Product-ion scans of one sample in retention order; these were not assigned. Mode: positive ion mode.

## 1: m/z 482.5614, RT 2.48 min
strong (>30%): 110.0539 136.0606 267.1024
medium (5-30%): 91.0327 113.0549 159.0651 170.9061 173.0439 176.0883 202.0986 223.1080 231.1194 239.1069 274.1251 275.1120 298.0988 322.1323 337.1131 339.1693 350.8267 351.1284 395.1949 409.2156 424.6929 425.2010 433.2039 438.2173 447.7037

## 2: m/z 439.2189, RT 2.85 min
strong (>30%): 110.0540 143.1035 171.0991 215.1276 239.1086 267.0964 352.1915 354.1686 354.6697 396.1472
medium (5-30%): 102.0378 120.0658 136.0610 141.0890 147.1013 159.0798 199.0950 204.0961 216.1334 227.0949 231.0854 244.1278 249.0897 280.1284 297.1674 334.1825 378.1324 379.1544

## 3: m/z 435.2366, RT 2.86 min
strong (>30%): 84.0609 140.0553 203.0914 231.0912 244.1537 284.1151 396.2216
medium (5-30%): 102.0395 136.0602 157.1194 182.0660 184.0942 185.0798 187.0598 189.1110 200.1307 201.0740 201.1125 204.0949 221.0903 226.1432 233.1418 249.0873 255.1371 325.1771 354.1680 381.7749 392.1533

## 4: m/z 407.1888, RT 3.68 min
strong (>30%): 86.0784 110.0532 120.0649 132.0856 136.0598 165.0426 166.0737 182.0700 215.1307
medium (5-30%): 115.0665 129.0864 141.0528 157.1220 158.1004 164.0816 186.0471 186.1176 199.0776 225.0889 247.1147 269.1418 340.1631 360.1785 365.6850 382.1521 383.6825 384.1783 397.6828

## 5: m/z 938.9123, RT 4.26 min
strong (>30%): 441.3019 442.3079
medium (5-30%): 146.1053 160.1188 211.1339 213.1464 231.1626 237.0164 279.1310 310.2078 311.2020 363.1877 370.6895 440.9081 443.2860 454.1676 662.3265 699.2315 712.3824 717.8047 774.8772 787.9581 797.3014 798.3264 824.3610 834.6666 837.8341 934.9241

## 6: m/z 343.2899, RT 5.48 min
strong (>30%): 240.2245
medium (5-30%): 81.0515 95.0659 96.0650 105.0132 105.0284 158.0954 164.9168 179.0581 183.1711 190.9546 199.0748 211.9958 216.0588 241.2275 242.2234 275.1136

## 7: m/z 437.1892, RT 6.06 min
strong (>30%): 437.1888
medium (5-30%): 96.0261 109.0685 110.0570 113.0536 119.0350 132.9737 134.0028 150.9952 156.0871 162.0014 183.0628 209.0881 215.0489 225.1231 235.0649 247.0742 258.8545 259.0881 275.1170 282.7900 303.1111 304.1179 306.1361 318.1439 334.8784 341.2310 435.2415

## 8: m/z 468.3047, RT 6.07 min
strong (>30%): 184.0615
medium (5-30%): 86.0767 109.0332 109.0871 132.9692 138.8889 152.8330 168.0334 184.0917 185.0641 186.0742 213.9861 234.8181 237.1023 260.9120 261.0309 270.9779 280.9776 284.0518 285.1954 285.2357 308.8797 310.9024 338.0984 345.9476 358.0125 371.1339 386.3530

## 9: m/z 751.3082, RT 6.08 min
strong (>30%): 437.1881 438.1942
medium (5-30%): 105.9003 134.9943 170.1248 197.1664 243.1184 245.1219 260.1131 267.1106 298.8477 305.9587 312.9529 330.1370 337.0960 340.8895 343.0107 356.9000 367.2073 432.6946 438.0828 439.1913 441.0545 448.2604 505.2662 611.5500 661.8564 693.3107

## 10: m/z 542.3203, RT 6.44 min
strong (>30%): 146.9680 337.2689 483.2482
medium (5-30%): 86.0730 95.0676 97.0522 97.0829 123.1238 134.9883 147.9751 184.0648 191.1746 194.9895 197.0799 207.9842 210.1070 227.0092 263.2325 266.2731 269.2169 307.0029 334.2131 337.3086 361.2684 413.8294 419.2498 457.2255 542.3169

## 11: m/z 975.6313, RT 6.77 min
strong (>30%): 496.3370
medium (5-30%): 105.0976 120.0696 161.0057 184.0584 251.1339 256.0981 257.0693 356.2126 437.0883 497.3416 497.4094 498.3450 503.1407 518.3188 520.3230 525.2546 570.0212 575.2921 587.3125 610.2078 612.5918 630.6072 670.8099 706.0345 712.1592 747.5262 750.2952

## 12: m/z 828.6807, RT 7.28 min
strong (>30%): 184.0602
medium (5-30%): 97.0849 111.0499 112.8950 122.1263 185.0693 201.0345 211.0444 216.1229 225.0990 263.1161 264.2782 265.2713 275.9185 277.9531 286.9941 312.0985 329.1765 366.9442 396.0247 464.8205 469.9132 495.0891 496.2088 594.3481 611.9182 628.2833 637.1238

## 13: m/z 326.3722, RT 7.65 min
strong (>30%): 186.2096 326.3712
medium (5-30%): 134.9872 175.1161 183.8327 187.1005 187.2202 215.0837 221.1081 226.9221 232.1689 238.8378 239.1482 245.0251 248.1312 266.1332 286.3007

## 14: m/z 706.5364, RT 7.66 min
strong (>30%): 184.0623
medium (5-30%): 86.0785 109.0849 127.0997 134.9906 146.9669 158.9489 185.0677 186.0621 191.1276 219.0878 252.9081 266.2630 291.1446 311.2001 325.8917 347.9097 414.8850 434.1633 471.2974 473.3885 503.2925 521.0898 530.3424 560.7804 563.4858 586.3303 706.5436

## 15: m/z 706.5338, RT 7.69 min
strong (>30%): 184.0618
medium (5-30%): 124.9882 135.1536 141.0551 185.0667 232.8875 233.0270 238.8502 268.9559 269.9120 272.0522 293.0100 299.3117 311.1336 335.8102 339.2795 340.2766 348.1917 367.9351 367.9961 374.9463 388.7831 399.1524 404.1964 408.3154 475.2331 522.8795 532.3544

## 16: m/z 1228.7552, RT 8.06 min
strong (>30%): 366.1338
medium (5-30%): 135.1399 138.0433 168.0533 198.1503 204.0729 241.0708 242.9171 293.1260 328.1175 332.0724 339.3133 366.2672 367.1388 368.1470 520.4963 539.4557 725.5685 790.8578 850.6579 874.5306 949.4843 965.3105 993.7173 1008.9526 1090.7448 1110.9005 1210.7330

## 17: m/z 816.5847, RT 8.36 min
strong (>30%): 184.0611
medium (5-30%): 99.1074 113.1127 120.9559 121.0128 146.9680 183.1929 185.0596 207.9890 208.8782 230.0143 274.0858 383.2473 424.0132 459.0997 465.3438 485.2485 541.1788 615.3853 631.5087 631.5550 633.5164 644.7032 728.5286 757.5080 758.5103 780.5521 816.5750

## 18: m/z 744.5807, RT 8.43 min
strong (>30%): 184.0620
medium (5-30%): 86.0896 120.9472 132.9737 146.9646 185.0656 185.9793 341.2271 349.2109 463.3091 546.5426 603.5339 604.5354 605.5361 682.4868 744.5759
weak (<5%): 159.0116 166.9784 186.0660 230.1982 242.8425 379.3320 383.1709 423.2113 683.4969 705.4860 740.5471 742.5377

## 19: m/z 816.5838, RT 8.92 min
strong (>30%): 184.0622 757.5137
medium (5-30%): 86.0751 100.9708 134.9897 146.9677 164.9808 185.0632 186.0662 204.0793 204.1787 446.2343 630.5635 633.5261 754.5253 755.4794 755.5323 756.5004 758.5121 759.5189 813.6724 814.5719 814.5951 816.5877
weak (<5%): 86.0897 104.0892 120.9538 635.5032

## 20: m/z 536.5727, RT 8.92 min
strong (>30%): 536.5753
medium (5-30%): 86.8774 87.0238 102.0526 118.8573 138.0514 143.0576 180.9012 187.9802 200.0917 219.0911 240.2598 255.1228 264.2625 274.2539 280.2618 281.2811 282.2711 283.2517 283.2751 284.2899 299.0748 327.6568 340.3577 387.1898 412.9323 457.3596 468.9319

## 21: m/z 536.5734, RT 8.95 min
strong (>30%): 536.5728
medium (5-30%): 116.0903 159.0894 172.1534 184.0566 219.0497 251.0366 265.0579 266.2924 270.3107 277.2048 281.2809 282.2825 284.2871 285.2894 300.2928 301.7933 320.2892 323.1524 337.2071 340.3473 428.2977 437.2302 467.3487 482.5242 498.2750 533.4146 534.3792

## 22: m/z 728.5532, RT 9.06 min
strong (>30%): 184.0624 339.2839
medium (5-30%): 109.0810 123.1018 142.0133 247.2330 258.1931 314.3298 337.2673 338.2730 339.3574 340.2856 363.2781 374.1506 390.2757 433.8289 434.1809 447.8653 465.3161 478.3288 523.4806 542.4905 545.4561 569.0786 585.5327 666.4777 670.4666 725.5428

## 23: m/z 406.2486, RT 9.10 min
strong (>30%): 406.2481
medium (5-30%): 91.0347 97.0851 119.0732 135.0799 167.0223 174.0263 179.0716 181.0965 184.0649 184.8803 195.0896 196.1028 197.1068 210.0524 210.1187 222.7700 283.0711 323.9573 324.1326 346.1587 346.2881 369.2026
weak (<5%): 339.6613

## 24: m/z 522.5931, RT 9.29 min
strong (>30%): 522.5927
medium (5-30%): 133.0701 134.0029 176.0568 184.8778 195.0895 203.0751 221.1350 236.9739 241.0400 270.2684 284.2865 291.1621 315.1478 316.0696 320.8696 339.7675 381.2902 384.3669 404.3367 418.1842 453.1732 453.2832 463.2539 476.8384 510.2476 519.5308 520.5795

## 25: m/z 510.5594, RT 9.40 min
strong (>30%): 508.5756 510.5597
medium (5-30%): 80.9281 89.0424 114.0345 153.1109 155.9530 159.1020 160.9152 238.2529 243.8382 252.2635 254.2767 256.2478 268.2882 282.3082 284.3032 285.1452 286.3079 301.7934 365.1191 409.4373 410.0288 419.2703 426.0423 432.7857 463.3993 476.1527

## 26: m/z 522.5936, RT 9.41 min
strong (>30%): 522.5903
medium (5-30%): 95.0679 231.1405 232.0965 233.0182 239.1455 263.8812 269.2529 270.2749 278.1756 308.1395 348.0029 351.3709 393.1623 463.3651 520.2333 521.0770
weak (<5%): 254.7165 257.9982 269.0148 270.3043 284.2764 331.2325 381.3173 382.3234 467.2201 519.3540

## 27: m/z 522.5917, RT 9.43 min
strong (>30%): 522.5950
medium (5-30%): 58.0231 147.0659 151.0294 198.2090 244.9383 258.9569 265.1453 269.0963 270.2683 270.3042 271.3092 284.3031 299.0506 337.0970 354.8599 371.7009 377.8855 379.2586 383.2801 388.1408 432.2234 453.7275 484.7671 519.3357 519.5532 520.2603 520.3464

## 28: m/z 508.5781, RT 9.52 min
strong (>30%): 282.3022 508.5795
medium (5-30%): 134.0075 155.0531 166.0831 176.0172 209.0709 254.2749 255.2321 255.2731 256.2480 258.2678 284.8062 287.3077 298.3017 303.2006 304.7950 310.3314 335.1223 350.2836 364.8190 369.7374 381.3250 382.9883 410.4193 426.2064 449.1912 505.5077

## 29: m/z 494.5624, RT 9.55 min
strong (>30%): 494.5600
medium (5-30%): 124.0653 125.9682 134.9919 150.1124 156.0025 163.0252 188.0564 192.9129 194.0660 233.0089 240.1239 240.2502 246.8335 261.0436 268.3042 298.2980 302.7921 309.1136 310.2996 325.1638 368.9921 411.3458 420.2352 436.9474 446.3976 448.2644 492.5473

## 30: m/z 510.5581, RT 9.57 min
strong (>30%): 508.5776 510.5588
medium (5-30%): 159.1096 182.8800 184.8857 208.8928 221.0641 254.2780 256.2852 258.2218 258.2825 272.1476 280.8545 282.3060 282.3357 283.3173 284.2831 285.2896 337.1635 340.3871 377.2406 421.3326 449.7645 454.3461 489.9986 492.5536 495.9395 508.4575

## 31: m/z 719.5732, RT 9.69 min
strong (>30%): 184.0626
medium (5-30%): 89.0423 95.0698 97.0791 104.0932 109.0830 121.0806 141.1473 145.9805 182.0822 184.0984 185.0652 193.0676 213.0536 238.0337 242.8735 247.2366 303.1416 354.2197 377.2287 409.1877 422.8720 427.7630 460.7581 510.5840 520.2692 575.4978 577.5264

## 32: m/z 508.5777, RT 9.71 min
strong (>30%): 508.5776
medium (5-30%): 50.0075 87.9612 133.0666 163.0381 175.0638 176.0542 177.0982 189.2444 206.2434 223.0460 239.1117 256.2857 256.2941 270.3026 276.2658 282.3088 287.3112 296.3273 308.3665 340.3577 361.7084 383.3192 385.2520 393.2008 492.5410 504.5384 506.5631

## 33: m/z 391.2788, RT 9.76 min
strong (>30%): 149.0091 150.0121
medium (5-30%): 98.8996 103.0591 116.0346 121.0157 122.0115 122.8921 146.0741 148.8965 148.9475 162.8932 167.0220 168.0410 207.1205 217.0387 226.0365 251.9002 262.2461 269.1449 345.1713 389.2489

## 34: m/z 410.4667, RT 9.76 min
strong (>30%): 410.4668
medium (5-30%): 87.9555 107.0306 107.0717 113.0387 158.9464 184.0619 184.8830 190.0819 195.0781 214.2361 223.7499 242.1242 270.3105 312.1583 322.3486 330.2487 331.1235 332.2603 348.1508 350.7857 351.3779 408.9582

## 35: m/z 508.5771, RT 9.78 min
strong (>30%): 508.5764
medium (5-30%): 84.0667 85.0871 134.9896 184.8801 185.8789 224.8695 231.2460 242.2728 243.2857 254.2780 255.2845 256.9325 258.2773 268.2977 283.1744 283.3150 286.3056 286.3446 312.3270 316.0799 341.2198 419.3065 447.3179 492.5451 505.3419
weak (<5%): 233.0119 440.2155

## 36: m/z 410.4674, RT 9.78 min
strong (>30%): 410.4691
medium (5-30%): 85.0816 87.0850 106.0476 115.0366 126.0574 127.9755 164.0702 168.0230 184.8747 186.2095 199.0859 214.2449 235.0434 242.2748 244.0491 279.1178 301.1303 311.1196 314.1707 326.3766 335.2094 354.1448 368.1639 402.3799
weak (<5%): 46.0756 191.9559

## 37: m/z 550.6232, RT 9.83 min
strong (>30%): 550.6238
medium (5-30%): 186.2126 189.0885 204.9720 228.2240 242.9728 255.0561 257.2515 296.8888 298.2982 310.2439 311.1760 337.9597 376.1641 382.1484 392.1539 401.2287 402.6754 411.1688 424.4353 457.8018 461.3304 474.2070 484.3427 492.5188 506.5630 508.5490 509.3229

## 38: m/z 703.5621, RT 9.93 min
strong (>30%): 184.0619
medium (5-30%): 87.0275 111.0646 123.1039 124.0720 163.0862 165.0991 166.0849 167.0924 167.1301 168.0369 179.0954 186.1203 261.2557 266.2827 271.0597 273.0960 279.2718 288.1776 288.8361 295.0862 337.1068 337.2648 339.2823 340.2833 371.1491 404.1765 583.8929

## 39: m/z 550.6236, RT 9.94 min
strong (>30%): 550.6246
medium (5-30%): 85.0806 103.9857 161.0184 161.9557 162.0392 176.0513 211.0733 216.9157 233.1757 237.1786 239.1114 258.0713 268.3009 270.2484 279.1875 288.9339 293.0099 298.3013 318.2287 364.8680 412.8509 435.2867 466.5236 492.5359 515.3382 530.5760 548.5652

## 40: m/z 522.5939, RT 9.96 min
strong (>30%): 522.5920
medium (5-30%): 70.0676 80.9287 90.9586 140.0533 147.9978 176.0522 197.1019 198.2087 214.9787 216.9127 242.0870 252.8696 256.0312 268.2584 268.2877 271.3066 305.7010 318.1399 372.2333 381.3195 389.2023 421.2991 480.5170 495.3632 511.6981 520.5373 520.5893

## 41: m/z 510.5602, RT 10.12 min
strong (>30%): 508.5784 510.5583
medium (5-30%): 85.0799 132.9786 162.8911 167.1407 184.8768 203.8467 254.2726 256.2530 258.2668 265.8908 273.1886 305.1114 456.2215 465.5164 492.5424 493.5421 508.3437 508.7342
weak (<5%): 227.2463 282.3088 283.3069 324.3263 327.8155 343.2101 363.3667 373.1517

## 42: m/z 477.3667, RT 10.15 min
strong (>30%): 106.0479 154.9593 197.0692 204.0484 228.2253 233.9816 242.2749 256.2533 257.2583 270.2819 284.2862 326.3775 362.8252 379.1162 439.3038 475.4295
medium (5-30%): 184.8752 193.0625 208.8845 240.9756 243.0415 274.9033 321.1479 436.1304 449.3185 458.3345 460.4137 475.2714

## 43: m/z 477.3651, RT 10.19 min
strong (>30%): 228.2201 256.2581 284.2877
medium (5-30%): 116.0883 152.9536 152.9855 172.0727 184.8831 194.0275 216.9073 218.0673 229.2223 232.2027 240.2629 242.2895 282.9675 286.8061 287.3383 337.1234 340.3688 341.1615 342.7680 400.0869 423.2077 437.1143 443.3416 474.1683 474.2766

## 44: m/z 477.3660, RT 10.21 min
strong (>30%): 256.2534 284.2905
medium (5-30%): 89.0405 107.0287 116.0947 123.0708 133.0655 140.0535 154.0200 166.0242 176.0489 195.1089 214.2451 216.9072 223.1113 228.2194 228.2660 246.8618 254.2344 271.1089 282.0885 341.1943 373.2933 377.2328 403.3698 440.6748 475.3274 475.5109

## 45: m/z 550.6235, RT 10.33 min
strong (>30%): 550.6177
medium (5-30%): 138.0838 146.0187 153.8298 162.0467 166.0060 177.0576 190.0269 217.0766 218.9141 226.2426 228.2145 229.9868 254.1452 256.2444 256.2794 256.8080 271.3101 282.2750 282.3017 286.9838 298.3045 299.3026 317.2009 379.2425 464.5117 492.5557 492.6502

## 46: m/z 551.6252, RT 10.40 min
strong (>30%): 551.6268
medium (5-30%): 107.0740 162.0396 166.1140 225.0756 241.0340 257.2708 270.3110 274.0533 274.8634 282.2746 282.3032 295.2642 296.2796 298.3083 299.3466 311.2113 324.2759 335.2100 341.3158 387.2331 420.8474 503.3382 534.5684 537.5601 537.9288 549.3680 549.5692

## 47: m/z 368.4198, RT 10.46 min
strong (>30%): 368.4200
medium (5-30%): 52.9942 90.9568 103.9897 107.0676 110.0923 121.0455 134.9965 135.8942 146.9982 162.9820 170.1428 172.1506 176.0566 182.9120 184.8800 189.0992 195.0865 209.0735 246.1311 253.9172 254.1358 256.2509 259.1518 282.3052 286.1494 305.7220 324.3719

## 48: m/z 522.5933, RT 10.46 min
strong (>30%): 522.5922
medium (5-30%): 90.9579 133.0699 149.0785 201.0402 232.0780 233.7680 267.2758 268.2715 268.3074 270.2745 271.3050 274.2502 321.0471 331.3152 337.0936 341.1535 350.6852 394.0610 446.2210 455.3460 477.2198 480.5065 520.5727 521.0400
weak (<5%): 224.0533 229.2309 231.0465

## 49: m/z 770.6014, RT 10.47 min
strong (>30%): 184.0609
medium (5-30%): 124.9882 139.0997 184.8827 185.0627 203.9938 224.0831 226.9387 265.2551 270.9744 276.8638 302.2007 308.1042 342.8483 375.2773 391.1737 410.8458 410.8781 414.8041 427.2235 563.8068 625.5060 629.5322 644.5111 731.4896 765.4929 768.5808 770.6083

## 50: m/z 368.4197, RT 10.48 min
strong (>30%): 368.4207
medium (5-30%): 90.9599 96.0690 103.9960 151.0002 181.0725 213.1012 214.1172 282.3024 284.2884 290.2064 310.1355 311.1306 325.3220 363.6658
weak (<5%): 128.9356 143.0695 146.0527 176.0543 185.8819 229.0628 293.1432 307.7106 324.3195 324.8990 364.9521

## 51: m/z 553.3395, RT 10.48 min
strong (>30%): 497.2738 498.2850 550.6211 551.6230
medium (5-30%): 125.0796 135.9895 138.8913 158.9542 162.0345 190.0082 196.0905 211.0794 216.9161 226.2582 243.0814 282.2757 282.3191 285.2897 349.1945 421.2307 441.1718 441.2107 469.7546 492.5438 496.2762 498.3820 534.5487 549.6149

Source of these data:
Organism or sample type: Homo sapiens
MS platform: maXis
Method: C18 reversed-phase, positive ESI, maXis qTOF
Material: sputum
Data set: Cross Sectional CF Sputum Samples
Keywords: cystic fibrosis, sputum
